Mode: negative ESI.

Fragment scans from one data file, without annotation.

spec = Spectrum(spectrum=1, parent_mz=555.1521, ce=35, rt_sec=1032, mz=np.array([187.007, 188.010, 345.155, 509.069, 525.233, 537.233]), intensity=np.array([999, 47, 92, 203, 57, 52]))

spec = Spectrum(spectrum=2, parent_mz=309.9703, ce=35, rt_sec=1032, mz=np.array([96.960, 176.917, 212.002, 213.005, 241.882, 266.082, 272.905, 274.902, 282.875, 293.105]), intensity=np.array([120, 187, 999, 68, 61, 39, 33, 42, 35, 56]))

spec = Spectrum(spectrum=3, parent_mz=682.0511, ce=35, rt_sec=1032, mz=np.array([212.025, 447.037, 448.041]), intensity=np.array([33, 999, 134]))

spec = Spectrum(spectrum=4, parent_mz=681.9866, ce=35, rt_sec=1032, mz=np.array([212.001, 446.993, 447.996]), intensity=np.array([38, 999, 128]))

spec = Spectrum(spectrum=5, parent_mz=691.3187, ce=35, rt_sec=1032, mz=np.array([345.155, 346.158, 481.069, 555.151, 571.115, 644.982]), intensity=np.array([999, 109, 50, 50, 44, 43]))

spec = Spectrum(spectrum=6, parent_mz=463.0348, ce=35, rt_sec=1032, mz=np.array([198.920, 199.928, 212.024, 213.028, 216.932, 217.100, 228.021, 235.112, 263.109, 264.113, 267.987, 268.990, 285.093, 331.955, 331.984, 343.073, 365.057, 418.092]), intensity=np.array([49, 81, 918, 54, 375, 92, 95, 270, 923, 124, 999, 69, 125, 341, 76, 205, 84, 53]))

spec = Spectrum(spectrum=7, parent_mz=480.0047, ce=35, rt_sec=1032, mz=np.array([212.002, 213.005, 245.012, 246.015, 266.994, 267.997, 346.951, 361.049, 400.048, 400.974]), intensity=np.array([999, 57, 536, 39, 913, 61, 149, 75, 33, 52]))

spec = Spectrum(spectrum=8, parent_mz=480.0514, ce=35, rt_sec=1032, mz=np.array([212.024, 213.028, 245.038, 246.041, 267.022, 268.025, 346.986, 361.086, 400.088, 401.014]), intensity=np.array([999, 64, 550, 40, 933, 73, 147, 33, 34, 39]))

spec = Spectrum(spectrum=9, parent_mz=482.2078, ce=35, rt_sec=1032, mz=np.array([212.024, 213.028, 214.020, 245.038, 267.022, 269.017]), intensity=np.array([999, 76, 50, 34, 63, 37]))

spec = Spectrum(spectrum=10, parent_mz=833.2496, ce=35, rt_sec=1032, mz=np.array([345.155, 463.119, 465.104, 466.107, 487.086, 713.299, 714.302, 765.293, 787.222, 788.189]), intensity=np.array([167, 37, 999, 103, 200, 298, 70, 66, 43, 42]))

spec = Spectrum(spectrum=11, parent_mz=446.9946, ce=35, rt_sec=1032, mz=np.array([211.986]), intensity=np.array([999]))

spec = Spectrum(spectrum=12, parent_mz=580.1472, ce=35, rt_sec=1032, mz=np.array([212.002, 213.005, 232.874, 234.869, 322.847, 345.155, 444.072, 459.981, 482.073, 512.059, 513.060, 534.067, 537.003, 562.029, 562.983]), intensity=np.array([999, 58, 132, 43, 48, 108, 89, 44, 46, 252, 130, 63, 56, 37, 35]))

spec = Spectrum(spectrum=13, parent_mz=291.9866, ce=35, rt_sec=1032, mz=np.array([164.086, 164.851, 209.101, 212.022, 213.025, 227.150, 245.100, 247.154, 247.916, 247.950, 248.094, 263.894, 264.091, 273.148]), intensity=np.array([33, 181, 65, 999, 66, 87, 57, 37, 70, 62, 43, 67, 103, 46]))

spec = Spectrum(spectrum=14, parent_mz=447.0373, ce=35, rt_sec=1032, mz=np.array([212.000]), intensity=np.array([999]))

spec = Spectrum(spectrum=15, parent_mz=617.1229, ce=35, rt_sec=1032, mz=np.array([270.828, 345.155, 496.033, 497.036, 498.034, 549.117, 557.043, 571.040, 571.116, 572.119]), intensity=np.array([50, 35, 40, 141, 48, 54, 34, 241, 999, 180]))

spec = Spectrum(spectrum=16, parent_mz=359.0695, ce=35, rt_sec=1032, mz=np.array([132.059, 133.062, 148.055, 164.051, 183.121, 212.023, 213.027, 217.953, 235.111, 249.091, 251.107, 277.089, 279.104, 280.108, 291.912, 313.957, 331.071, 341.070]), intensity=np.array([628, 43, 39, 203, 37, 410, 50, 93, 64, 61, 38, 245, 999, 143, 36, 38, 84, 49]))

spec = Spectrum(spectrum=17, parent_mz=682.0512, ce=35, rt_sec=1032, mz=np.array([446.931, 447.903, 447.964]), intensity=np.array([999, 44, 36]))

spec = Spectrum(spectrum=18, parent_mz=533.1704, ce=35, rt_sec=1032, mz=np.array([187.007, 322.921, 356.117, 357.031, 397.002, 397.150, 412.760, 412.968, 452.961, 453.964, 464.777, 464.853, 464.913, 465.138, 487.087, 487.148, 487.181, 488.091]), intensity=np.array([618, 268, 102, 115, 150, 118, 81, 424, 999, 169, 188, 396, 144, 150, 634, 113, 135, 103]))

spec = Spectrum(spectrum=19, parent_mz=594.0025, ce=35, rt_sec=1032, mz=np.array([187.006, 419.031, 486.699, 496.034, 497.037, 513.792, 525.034, 525.823, 526.883]), intensity=np.array([69, 74, 55, 999, 197, 96, 58, 67, 73]))

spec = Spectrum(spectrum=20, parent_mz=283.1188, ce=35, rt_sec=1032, mz=np.array([203.071, 204.030, 221.118, 239.128, 240.132, 247.838, 254.880, 255.055, 265.108]), intensity=np.array([48, 79, 57, 999, 114, 33, 52, 37, 78]))

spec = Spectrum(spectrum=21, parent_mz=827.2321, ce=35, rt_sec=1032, mz=np.array([481.069, 482.072, 605.227, 781.258, 782.178]), intensity=np.array([999, 93, 46, 41, 44]))

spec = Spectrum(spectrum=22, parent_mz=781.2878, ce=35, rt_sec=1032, mz=np.array([345.155, 457.102, 571.116, 605.227, 713.299, 714.302, 735.280]), intensity=np.array([45, 47, 41, 69, 999, 226, 80]))

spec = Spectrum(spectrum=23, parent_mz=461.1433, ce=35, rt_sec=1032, mz=np.array([285.110, 286.113, 334.066]), intensity=np.array([999, 115, 47]))

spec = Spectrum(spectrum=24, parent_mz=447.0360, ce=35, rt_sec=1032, mz=np.array([212.019, 212.023, 213.028]), intensity=np.array([286, 999, 57]))

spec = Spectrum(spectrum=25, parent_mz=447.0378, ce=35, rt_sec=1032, mz=np.array([211.977, 212.932]), intensity=np.array([999, 32]))

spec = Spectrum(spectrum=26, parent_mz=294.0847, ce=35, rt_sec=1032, mz=np.array([197.968]), intensity=np.array([999]))

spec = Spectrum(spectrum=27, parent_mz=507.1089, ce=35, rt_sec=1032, mz=np.array([212.018, 213.022, 214.014, 427.028]), intensity=np.array([999, 101, 95, 45]))

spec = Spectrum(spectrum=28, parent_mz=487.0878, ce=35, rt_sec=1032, mz=np.array([311.162, 345.155, 346.159, 367.137, 400.083, 419.078, 450.063, 467.081]), intensity=np.array([41, 999, 143, 100, 37, 30, 35, 123]))

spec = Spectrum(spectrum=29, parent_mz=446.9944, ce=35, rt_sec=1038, mz=np.array([212.002, 213.005]), intensity=np.array([999, 51]))

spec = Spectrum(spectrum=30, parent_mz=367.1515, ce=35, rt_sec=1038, mz=np.array([172.901, 191.072, 269.175, 280.113, 287.857, 287.953, 303.958, 305.109, 324.107, 332.042, 349.101]), intensity=np.array([52, 73, 126, 70, 128, 67, 40, 37, 999, 61, 30]))
